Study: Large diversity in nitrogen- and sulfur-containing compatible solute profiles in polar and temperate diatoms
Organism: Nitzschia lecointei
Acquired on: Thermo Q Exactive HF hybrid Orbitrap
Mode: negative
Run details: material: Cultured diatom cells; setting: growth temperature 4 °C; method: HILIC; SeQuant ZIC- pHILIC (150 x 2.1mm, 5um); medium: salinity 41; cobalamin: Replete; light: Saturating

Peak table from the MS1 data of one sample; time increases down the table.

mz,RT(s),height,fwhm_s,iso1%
147.029,859,1.8e5,24,-
216.089,859,1.7e5,10,-
94.029,859,1.6e5,21,-
96.056,859,1.6e5,11,-
108.056,859,1.4e5,4,-
149.008,860,4.1e5,46,-
173.009,861,6.8e5,15,-
113.023,861,1.0e5,9,-
186.078,862,4.5e5,14,-
107.037,862,1.6e5,18,-
65.997,863,3.5e5,18,-
69.008,863,2.3e5,8,-
189.040,863,2.1e5,16,-
76.003,863,1.6e5,8,-
123.019,863,1.1e5,8,-
61.002,866,6.7e5,8,-
611.146,866,2.2e5,16,-
72.008,866,1.4e5,5,-
112.998,866,9.6e4,4,-
554.124,867,3.3e5,12,-
133.013,867,2.4e5,37,-
294.994,867,1.6e5,19,-
210.059,867,1.0e5,5,-
61.027,868,3.2e5,10,-
818.263,869,1.5e5,12,-
116.933,869,1.3e5,18,-
60.973,870,1.9e5,7,-
209.009,871,3.9e5,14,-
174.067,871,1.2e5,7,-
133.059,871,1.2e5,12,-
60.957,872,3.4e5,11,-
61.027,872,2.9e5,32,-
60.967,872,1.9e5,6,-
98.024,873,5.3e5,121,-
175.024,873,4.9e5,14,-
107.024,873,3.3e5,13,-
238.891,873,1.7e5,48,-
127.050,873,1.5e5,10,-
87.019,873,1.2e5,20,-
138.030,873,1.1e5,5,-
301.163,874,6.9e5,5,-
157.123,875,3.3e5,5,-
114.935,875,1.9e5,8,-
497.103,875,1.5e5,8,-
312.856,875,1.2e5,21,-
158.934,877,3.3e5,35,-
105.935,877,1.5e5,8,-
61.017,878,4.1e5,12,-
899.290,878,2.1e5,14,-
206.163,878,1.1e5,15,-
238.870,879,1.9e5,23,-
113.035,879,1.4e5,25,-
80.011,879,1.1e5,10,-
112.039,879,1.0e5,17,-
96.056,880,1.5e5,5,-
73.028,880,1.5e5,23,-
201.078,880,1.3e5,6,-
117.018,881,2.4e5,22,-
87.044,881,1.5e5,27,-
141.001,881,1.3e5,25,-
61.005,882,2.7e5,19,-
227.536,882,2.0e5,34,-
162.959,882,1.3e5,27,-
237.871,883,1.7e5,30,-
254.857,884,1.6e5,65,-
165.078,884,1.2e5,21,-
114.019,886,1.9e5,22,-
248.024,887,2.9e5,7,-
114.935,887,1.7e5,16,-
210.059,887,1.6e5,30,-
95.975,887,1.5e5,29,-
143.107,887,1.5e5,39,-
204.033,887,1.3e5,8,-
214.080,887,1.3e5,9,-
240.871,888,2.6e5,38,-
236.870,888,1.3e5,14,-
386.034,889,3.4e5,10,-
166.054,889,1.8e5,11,-
258.882,889,1.8e5,49,-
138.019,889,1.2e5,23,-
79.956,889,1.0e5,8,-
256.891,890,1.4e5,9,-
112.998,890,9.9e4,19,-
313.005,891,2.4e5,25,-
92.049,891,2.3e5,22,-
223.025,892,1.4e5,12,-
112.985,892,1.0e5,12,-
237.125,892,9.9e4,23,-
899.289,893,1.6e5,7,-
105.935,893,1.2e5,10,-
89.023,893,9.5e4,8,-
61.027,894,3.1e5,17,-
164.082,894,1.5e5,12,-
113.035,894,1.4e5,9,-
105.045,895,7.1e5,16,-
163.062,895,6.8e5,4,-
118.040,895,6.7e5,9,-
171.067,895,5.1e5,4,-
186.078,895,4.0e5,8,-
147.067,895,3.3e5,14,-
